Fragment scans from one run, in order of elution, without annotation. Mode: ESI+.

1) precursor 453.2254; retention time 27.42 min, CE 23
453.2232,1.00 202.0778,0.37
438.6906,0.09 370.8685,0.08
277.1469,0.07 125.0998,0.07
77.0507,0.07

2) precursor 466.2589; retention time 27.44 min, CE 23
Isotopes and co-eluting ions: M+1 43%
202.0777,1.00 116.1585,0.20

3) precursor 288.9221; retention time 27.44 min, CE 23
202.0781,1.00 220.9352,0.57
190.8671,0.17 203.0811,0.16

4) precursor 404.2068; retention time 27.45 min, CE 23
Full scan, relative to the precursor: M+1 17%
202.0779,1.00 203.0822,0.30
69.5327,0.25 50.2888,0.22
314.6435,0.22 318.7754,0.21
86.3680,0.20

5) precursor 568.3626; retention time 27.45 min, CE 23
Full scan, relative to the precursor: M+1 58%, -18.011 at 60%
202.0773,1.00 398.1304,0.23
313.1387,0.21 142.9832,0.20
483.2740,0.20 536.4606,0.20
97.0204,0.20 74.9691,0.19

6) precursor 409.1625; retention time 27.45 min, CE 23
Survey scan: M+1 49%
409.1627,1.00 202.0781,0.25
147.9162,0.08 139.9133,0.08
367.8894,0.07 203.0832,0.07
377.0726,0.07 186.7975,0.07
303.2835,0.06

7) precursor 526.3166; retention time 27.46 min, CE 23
202.0779,1.00 327.2013,0.38
119.0095,0.23 141.1659,0.22
77.9985,0.21

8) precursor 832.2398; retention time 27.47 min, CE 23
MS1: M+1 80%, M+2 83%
355.0703,1.00 202.0780,0.30
299.0632,0.29 429.0895,0.18
359.0287,0.16 239.0955,0.16
221.0845,0.14 415.0376,0.12
281.0520,0.12 503.1077,0.11
719.5797,0.07 225.0437,0.07
489.0588,0.07 404.6534,0.07

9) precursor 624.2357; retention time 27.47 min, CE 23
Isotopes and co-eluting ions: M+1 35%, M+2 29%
202.0782,1.00 295.1041,0.24
221.0850,0.23 251.2428,0.18
167.7925,0.17

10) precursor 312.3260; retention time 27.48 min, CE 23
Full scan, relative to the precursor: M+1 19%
312.3262,1.00 202.0781,0.17
185.0541,0.03 61.9424,0.03
110.0947,0.03 308.3113,0.03
249.8597,0.03 56.0532,0.03
159.0317,0.03

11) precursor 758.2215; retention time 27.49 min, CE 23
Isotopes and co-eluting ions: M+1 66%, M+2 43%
299.0619,1.00 429.0888,0.66
503.1079,0.49 355.0703,0.46
281.0509,0.42 415.0370,0.40
359.0285,0.36 239.0954,0.22
221.0844,0.17 202.0779,0.13
295.1038,0.12 758.2247,0.12
225.0438,0.11 167.0560,0.11

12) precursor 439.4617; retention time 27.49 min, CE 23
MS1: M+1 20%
202.0780,1.00 166.9658,0.26
137.1714,0.22 159.9343,0.20
230.8679,0.20 269.7849,0.19

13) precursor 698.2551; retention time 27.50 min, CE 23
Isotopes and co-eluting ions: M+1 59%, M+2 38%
295.1034,1.00 202.0780,0.94
239.0955,0.65 221.0843,0.64
369.1223,0.50 299.0616,0.31
593.4653,0.27 376.9461,0.26
299.2311,0.25 391.3776,0.25
75.0264,0.24 187.9731,0.24
87.1066,0.23

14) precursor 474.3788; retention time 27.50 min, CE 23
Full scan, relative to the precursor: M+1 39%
202.0777,1.00 66.0779,0.22
56.9468,0.20 127.0977,0.19
111.9589,0.19 62.0450,0.19

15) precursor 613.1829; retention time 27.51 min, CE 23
202.0780,1.00 358.0687,0.96
356.0713,0.58 357.0682,0.53
355.0712,0.33 413.0328,0.27
207.2485,0.27 155.1083,0.26
269.2062,0.24 373.2732,0.24
113.0391,0.22

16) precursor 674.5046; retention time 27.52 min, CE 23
202.0780,1.00 237.8024,0.29
570.5146,0.27 424.7378,0.25
87.8786,0.24 443.2230,0.24
182.8298,0.22 89.0599,0.22

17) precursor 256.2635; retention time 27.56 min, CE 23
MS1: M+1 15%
256.2634,1.00 202.0779,0.01

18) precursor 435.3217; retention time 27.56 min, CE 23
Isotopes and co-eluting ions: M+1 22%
202.0784,1.00 394.4206,0.38
201.1503,0.34

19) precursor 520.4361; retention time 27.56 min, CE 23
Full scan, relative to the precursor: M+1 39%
202.0784,1.00 57.9261,0.23
74.0873,0.23 100.9200,0.22
448.0319,0.21 348.8817,0.21
313.8753,0.21 288.1331,0.19
80.0471,0.19 434.8003,0.18

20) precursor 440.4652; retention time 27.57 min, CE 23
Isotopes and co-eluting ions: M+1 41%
202.0778,1.00 305.1724,0.21
68.0516,0.20 168.9504,0.20
52.0199,0.20 100.8520,0.19
166.0178,0.19

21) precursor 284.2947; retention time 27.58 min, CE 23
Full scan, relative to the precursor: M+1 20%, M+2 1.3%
284.2948,1.00 202.0782,0.02

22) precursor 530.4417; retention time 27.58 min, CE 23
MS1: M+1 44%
202.0780,1.00 153.5214,0.20
68.3974,0.20 404.9134,0.20
117.3521,0.19 112.7273,0.18
184.0751,0.18

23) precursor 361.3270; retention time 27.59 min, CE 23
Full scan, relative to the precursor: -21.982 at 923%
361.3271,1.00 202.0777,0.20
88.9783,0.08 141.1310,0.05
218.7618,0.04 148.0865,0.04
74.9394,0.04

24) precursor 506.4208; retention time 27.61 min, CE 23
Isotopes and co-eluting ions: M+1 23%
202.0782,1.00 72.0228,0.27
69.0609,0.26 327.8517,0.24
490.9927,0.23

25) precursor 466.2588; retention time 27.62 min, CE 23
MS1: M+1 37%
202.0779,1.00 407.1852,0.39
136.0504,0.37 93.0078,0.36
256.2405,0.32 450.9383,0.32
314.7809,0.31 56.0014,0.30
256.2604,0.30

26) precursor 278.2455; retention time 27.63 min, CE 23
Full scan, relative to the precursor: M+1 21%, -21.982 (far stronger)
278.2459,1.00 202.0780,0.68
149.0234,0.25 111.0847,0.25
245.2013,0.20 67.0766,0.20
80.9480,0.19

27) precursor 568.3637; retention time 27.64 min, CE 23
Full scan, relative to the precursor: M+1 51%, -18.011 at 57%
202.0784,1.00 485.3519,0.26
327.1075,0.21 376.0825,0.21
212.0918,0.20 191.1155,0.20

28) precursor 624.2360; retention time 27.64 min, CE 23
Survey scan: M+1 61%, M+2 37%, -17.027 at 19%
202.0778,1.00 295.1024,0.30
239.1354,0.20 299.9373,0.20
596.5645,0.19 239.0951,0.19

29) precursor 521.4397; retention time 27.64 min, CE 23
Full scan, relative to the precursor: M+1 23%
202.0780,1.00 65.0914,0.26
450.3603,0.25 422.6548,0.24
412.6743,0.24 518.1664,0.22
177.0854,0.21

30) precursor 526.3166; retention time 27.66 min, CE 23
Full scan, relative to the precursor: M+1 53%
202.0776,1.00 327.2014,0.38
391.7303,0.21 186.1525,0.21
240.2022,0.20 524.3972,0.20
274.2821,0.19 187.2029,0.18
481.8038,0.17 91.0519,0.17

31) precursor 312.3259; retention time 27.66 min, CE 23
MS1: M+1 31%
312.3265,1.00 202.0779,0.24
102.1235,0.08 186.1876,0.06
203.0821,0.06 51.9031,0.06
151.9293,0.05 168.0849,0.05

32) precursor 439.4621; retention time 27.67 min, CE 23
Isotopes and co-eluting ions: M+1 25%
202.0778,1.00 62.0752,0.28
127.9413,0.25 397.7554,0.24
139.0417,0.21

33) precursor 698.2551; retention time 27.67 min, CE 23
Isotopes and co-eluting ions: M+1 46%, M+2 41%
202.0781,1.00 369.1228,0.39
295.1043,0.37 239.0945,0.36
221.0845,0.29 260.2943,0.20
535.1044,0.19 273.1974,0.18
105.9028,0.17 286.8191,0.17
130.1564,0.16

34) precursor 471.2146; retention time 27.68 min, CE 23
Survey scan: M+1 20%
471.2139,1.00 202.0778,0.28
457.2697,0.07 134.8909,0.06
405.3205,0.06 195.8527,0.06
261.9574,0.06 349.9155,0.06
153.1055,0.06 78.8730,0.05

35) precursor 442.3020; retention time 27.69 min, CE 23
442.2999,1.00 202.0779,0.33
314.9884,0.06 96.0882,0.06
204.7852,0.05 437.4691,0.05
368.2967,0.05

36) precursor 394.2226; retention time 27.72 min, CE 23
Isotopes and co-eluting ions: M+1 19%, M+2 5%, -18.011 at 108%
202.0782,1.00 151.0436,0.19
237.8339,0.19 295.0242,0.18

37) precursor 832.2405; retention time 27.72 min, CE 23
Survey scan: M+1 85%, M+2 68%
355.0701,1.00 202.0781,0.30
299.0624,0.22 415.0373,0.20
281.0512,0.15 239.0957,0.12
503.1099,0.10 429.0907,0.10
221.0850,0.10 88.9781,0.09
147.1231,0.08 131.0826,0.07
409.9091,0.07 373.7340,0.07

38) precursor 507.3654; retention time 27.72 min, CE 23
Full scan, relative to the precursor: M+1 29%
507.3654,1.00 202.0784,0.14
283.3108,0.03 203.0843,0.03
90.8670,0.03 206.9530,0.03

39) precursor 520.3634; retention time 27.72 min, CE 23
202.0778,1.00 512.7203,0.19
436.4692,0.17 174.8018,0.17
60.9418,0.17 264.7506,0.17
81.9335,0.17

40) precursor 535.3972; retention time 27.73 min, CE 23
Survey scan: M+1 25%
535.3967,1.00 202.0781,0.17
299.0622,0.14 503.1103,0.06
475.3715,0.06 81.9243,0.06
441.8025,0.05 453.2418,0.05
485.2447,0.04

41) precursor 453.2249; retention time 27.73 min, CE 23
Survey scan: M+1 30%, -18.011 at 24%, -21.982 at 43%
453.2242,1.00 202.0776,0.42
241.1346,0.08 83.1194,0.07
143.9830,0.07 237.8828,0.07
141.1249,0.06

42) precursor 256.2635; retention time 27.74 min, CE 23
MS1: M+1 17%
256.2634,1.00 202.0776,0.01

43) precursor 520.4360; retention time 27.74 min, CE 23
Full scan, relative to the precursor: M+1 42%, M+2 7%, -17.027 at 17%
202.0783,1.00 267.2618,0.24
299.0623,0.24 365.7714,0.22
331.3086,0.22 314.3322,0.21
422.8792,0.21 187.1354,0.21
431.8522,0.20 252.0409,0.20
101.0603,0.20 78.8919,0.19
80.0230,0.19

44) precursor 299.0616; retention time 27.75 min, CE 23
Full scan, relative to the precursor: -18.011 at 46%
202.0779,1.00 225.1274,0.44
299.0629,0.38 214.1782,0.19
273.0075,0.18 269.2668,0.17
138.1767,0.17

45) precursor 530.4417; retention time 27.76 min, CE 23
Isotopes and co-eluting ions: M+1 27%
202.0778,1.00 115.3952,0.22
181.4804,0.20 224.4413,0.20
75.8378,0.19 125.2438,0.19
126.6668,0.18

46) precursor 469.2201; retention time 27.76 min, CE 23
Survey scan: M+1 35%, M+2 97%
469.2192,1.00 202.0780,0.39
410.1568,0.10 112.8644,0.09
84.0242,0.08 174.0601,0.08

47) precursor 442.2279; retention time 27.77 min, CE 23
442.2279,1.00 202.0779,0.17
119.9903,0.06 312.2629,0.05
111.9346,0.05 352.1230,0.05
173.0338,0.05

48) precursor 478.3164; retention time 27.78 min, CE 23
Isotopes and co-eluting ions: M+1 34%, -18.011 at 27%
202.0782,1.00 336.2181,0.30
95.1141,0.26 105.9678,0.24
83.8898,0.22

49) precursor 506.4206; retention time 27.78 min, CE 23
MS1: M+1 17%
202.0777,1.00 379.7053,0.24
160.7735,0.24 99.7668,0.22
60.6433,0.22 62.1552,0.21
59.7355,0.21 177.5800,0.20
59.3724,0.19

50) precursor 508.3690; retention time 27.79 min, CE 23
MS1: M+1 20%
508.3687,1.00 202.0778,0.21
494.0263,0.05 331.1887,0.05
203.0848,0.05 165.2151,0.05
377.2966,0.04 76.0415,0.04

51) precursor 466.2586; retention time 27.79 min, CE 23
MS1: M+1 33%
202.0779,1.00 365.8747,0.21
171.9118,0.20 112.0905,0.19

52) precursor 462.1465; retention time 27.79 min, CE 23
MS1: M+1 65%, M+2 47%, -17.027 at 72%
202.0775,1.00 160.1597,0.19
395.0369,0.18 323.9734,0.18
65.9264,0.18 73.0924,0.17
95.9733,0.17

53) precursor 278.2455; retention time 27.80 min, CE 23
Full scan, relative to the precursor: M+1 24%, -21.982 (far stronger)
202.0777,1.00 278.2456,0.67
137.8777,0.22 127.0511,0.18
251.0629,0.18 89.0756,0.18
120.9656,0.16

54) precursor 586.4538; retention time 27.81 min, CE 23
202.0775,1.00 403.8054,0.22
116.0528,0.21 97.0817,0.20
222.2750,0.17 136.1010,0.17
209.2506,0.17 207.1584,0.17

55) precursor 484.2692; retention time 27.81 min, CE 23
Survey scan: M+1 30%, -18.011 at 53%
484.2738,1.00 202.0775,0.91
89.0597,0.24 468.5345,0.21
253.0109,0.20 264.2452,0.20
77.0816,0.19

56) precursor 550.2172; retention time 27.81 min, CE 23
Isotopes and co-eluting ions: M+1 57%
202.0782,1.00 94.0157,0.25
333.9111,0.24 196.7891,0.23
90.9639,0.23 513.3078,0.22
438.7737,0.22 220.0829,0.21

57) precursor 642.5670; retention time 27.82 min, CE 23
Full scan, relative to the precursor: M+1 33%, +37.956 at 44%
202.0775,1.00 160.0548,0.25
131.1151,0.23 215.1606,0.23
440.6656,0.21 371.8972,0.21
519.9288,0.20 284.0675,0.20
594.8178,0.19 113.8551,0.18
489.9897,0.18 317.9087,0.17

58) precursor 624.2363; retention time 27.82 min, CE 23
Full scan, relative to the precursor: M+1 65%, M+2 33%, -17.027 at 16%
202.0780,1.00 369.1203,0.45
295.1023,0.41 239.0951,0.40
108.0041,0.33 214.0789,0.28
99.0310,0.28

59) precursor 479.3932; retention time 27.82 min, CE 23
202.0777,1.00 295.8855,0.24
51.9586,0.22 183.0183,0.21
273.7764,0.21 385.0172,0.21
355.8458,0.21 197.8870,0.20
395.7635,0.19 364.9706,0.19
266.0983,0.18

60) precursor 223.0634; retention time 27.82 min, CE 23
223.0637,1.00 202.0780,0.83
135.0803,0.21 68.9659,0.17
71.0757,0.16

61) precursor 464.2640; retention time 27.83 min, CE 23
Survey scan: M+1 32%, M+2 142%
202.0774,1.00 269.9706,0.20
70.0919,0.17 55.9947,0.17

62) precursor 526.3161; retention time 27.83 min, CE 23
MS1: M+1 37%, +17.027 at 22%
202.0778,1.00 473.7588,0.27
259.9756,0.27 270.7018,0.26
294.1956,0.26 417.4252,0.25

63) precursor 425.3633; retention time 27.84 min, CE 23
202.0779,1.00 425.3614,0.99
155.1437,0.27 69.9348,0.24
280.2812,0.22 411.0932,0.22
203.0843,0.21 139.0896,0.20

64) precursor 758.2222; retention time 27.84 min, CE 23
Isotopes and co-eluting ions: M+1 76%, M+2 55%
299.0616,1.00 429.0886,0.66
503.1069,0.56 355.0700,0.47
415.0369,0.41 359.0283,0.36
281.0508,0.28 239.0949,0.24
202.0780,0.15 221.0849,0.15
167.0558,0.12 149.0451,0.11
341.0179,0.11 225.0434,0.11

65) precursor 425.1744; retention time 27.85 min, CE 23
425.1744,1.00 202.0779,0.45
155.1436,0.16 164.1700,0.12
77.0438,0.12

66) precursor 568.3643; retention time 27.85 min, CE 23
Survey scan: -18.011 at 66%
202.0773,1.00 86.0451,0.23
414.9085,0.22 147.1403,0.21
232.8627,0.21 138.9650,0.21
239.1789,0.19

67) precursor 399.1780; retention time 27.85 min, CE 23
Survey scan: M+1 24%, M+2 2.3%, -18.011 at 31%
399.1775,1.00 202.0773,0.05
380.3516,0.02 134.1169,0.01
128.9194,0.01 234.2568,0.01
116.0809,0.01 80.0596,0.01
93.0965,0.01

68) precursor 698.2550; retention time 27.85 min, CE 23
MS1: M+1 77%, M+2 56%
202.0776,1.00 295.1034,0.78
239.0950,0.67 369.1210,0.49
221.0851,0.31 337.8963,0.28
569.0359,0.27 381.7446,0.23
157.8030,0.22 487.8027,0.21

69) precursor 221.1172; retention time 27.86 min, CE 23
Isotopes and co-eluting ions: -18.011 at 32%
221.1170,1.00 202.0776,0.31
90.9767,0.31 217.8865,0.08
171.0783,0.07 203.0853,0.07
62.0538,0.07 56.0231,0.07
187.1219,0.06

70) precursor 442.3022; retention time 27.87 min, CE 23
442.3005,1.00 202.0781,0.35
212.0322,0.07

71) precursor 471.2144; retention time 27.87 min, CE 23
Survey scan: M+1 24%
471.2140,1.00 202.0778,0.52
274.7128,0.12 104.9868,0.11
312.0409,0.11 360.1224,0.10
379.1019,0.10 273.9644,0.10
152.0462,0.09 330.1959,0.09

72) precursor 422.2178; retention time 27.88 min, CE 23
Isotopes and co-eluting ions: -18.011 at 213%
202.0776,1.00 234.1878,0.23
332.4026,0.21 87.9819,0.20

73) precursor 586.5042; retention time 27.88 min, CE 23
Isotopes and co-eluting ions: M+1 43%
202.0780,1.00 418.9342,0.30
228.7392,0.24 69.9651,0.22

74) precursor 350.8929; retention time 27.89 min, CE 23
202.0772,1.00 282.9047,0.42
90.9769,0.19 312.0261,0.19
126.8957,0.18

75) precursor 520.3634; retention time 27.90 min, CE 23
202.0778,1.00 205.7900,0.23
146.1881,0.22 262.9263,0.21
259.1649,0.21 110.8615,0.21
168.1375,0.21 63.0539,0.20

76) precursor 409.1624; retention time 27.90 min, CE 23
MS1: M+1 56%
409.1609,1.00 202.0775,0.68
280.1332,0.16 149.1639,0.14
185.1549,0.14 214.1148,0.13
62.0477,0.12

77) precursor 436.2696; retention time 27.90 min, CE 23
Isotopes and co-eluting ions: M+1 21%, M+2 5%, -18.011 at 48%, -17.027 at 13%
202.0775,1.00 232.0582,0.23
87.9817,0.19 79.9392,0.19
71.9459,0.19 156.8943,0.19
283.0966,0.18 54.0558,0.15

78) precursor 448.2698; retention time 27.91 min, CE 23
202.0777,1.00 230.1064,0.31
372.4422,0.29 70.9344,0.28
69.0001,0.27 349.9673,0.26
146.8246,0.22

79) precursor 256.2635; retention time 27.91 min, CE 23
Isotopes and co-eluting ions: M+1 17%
256.2632,1.00 202.0777,0.01

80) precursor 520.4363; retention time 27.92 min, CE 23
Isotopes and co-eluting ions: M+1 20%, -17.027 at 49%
202.0777,1.00 229.0280,0.24
208.9397,0.22 405.3460,0.21
430.6552,0.20 433.9412,0.19
375.3815,0.19 407.9346,0.18
321.1524,0.17

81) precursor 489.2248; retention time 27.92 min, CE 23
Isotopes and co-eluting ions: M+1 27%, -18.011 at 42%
489.2248,1.00 202.0784,0.17
167.9922,0.04 130.8805,0.04
399.4614,0.04 55.0811,0.04
78.9454,0.04

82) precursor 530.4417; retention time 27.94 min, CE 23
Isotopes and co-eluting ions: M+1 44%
202.0775,1.00 350.5819,0.23
140.8661,0.23 126.8843,0.20
74.8546,0.20 65.3496,0.19
197.7348,0.19 117.6082,0.18

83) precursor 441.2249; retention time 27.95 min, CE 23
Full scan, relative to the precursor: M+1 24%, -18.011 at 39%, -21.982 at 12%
441.2242,1.00 202.0784,0.13
203.0812,0.04 63.9277,0.03
198.0722,0.03 277.0943,0.02
107.1258,0.02 360.8460,0.02
398.1274,0.02 139.8900,0.02
367.1487,0.02 88.0610,0.02

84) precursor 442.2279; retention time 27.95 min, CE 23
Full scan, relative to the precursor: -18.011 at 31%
442.2267,1.00 202.0775,0.40
427.7775,0.08 127.8987,0.08
57.0470,0.07

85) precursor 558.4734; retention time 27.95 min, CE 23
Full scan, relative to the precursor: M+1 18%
202.0773,1.00 338.3272,0.27
309.2646,0.24 204.2290,0.22
185.8264,0.22 326.3179,0.21
85.9096,0.19

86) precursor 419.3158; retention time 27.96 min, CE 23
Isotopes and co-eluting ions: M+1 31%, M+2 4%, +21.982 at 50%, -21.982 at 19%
202.0779,1.00 61.9128,0.29
220.9348,0.28 408.2686,0.25
68.0986,0.25 88.8789,0.23

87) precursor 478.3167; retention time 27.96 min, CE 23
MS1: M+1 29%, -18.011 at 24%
202.0777,1.00 361.1479,0.41
268.2010,0.37 203.0812,0.33
92.1031,0.29 103.1039,0.28
93.9298,0.27

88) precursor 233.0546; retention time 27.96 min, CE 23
233.0543,1.00 202.0774,0.66
88.9781,0.23 201.9057,0.14
203.0822,0.14 143.8251,0.12
160.0289,0.12 52.8980,0.12

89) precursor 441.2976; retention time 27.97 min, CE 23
441.2967,1.00 202.0778,0.22
98.9033,0.05

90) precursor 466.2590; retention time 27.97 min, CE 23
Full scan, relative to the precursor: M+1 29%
202.0774,1.00 203.0815,0.21
51.9363,0.21 77.9638,0.20
379.7743,0.20 328.2365,0.19
56.9713,0.19 326.4059,0.18

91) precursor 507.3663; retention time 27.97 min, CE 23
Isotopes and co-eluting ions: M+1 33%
507.3649,1.00 202.0778,0.34
135.0454,0.09 198.1075,0.08
93.1159,0.07 203.0819,0.07

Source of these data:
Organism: Homo sapiens
Mass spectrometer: Thermo Orbitrap Exploris 240
Material: cultured fibroblast cells
Time: 24 hours post infection
Strain: HFF-hTERT fibroblasts
Treatment: HCMV infection (TB40/E-GFP)
Sample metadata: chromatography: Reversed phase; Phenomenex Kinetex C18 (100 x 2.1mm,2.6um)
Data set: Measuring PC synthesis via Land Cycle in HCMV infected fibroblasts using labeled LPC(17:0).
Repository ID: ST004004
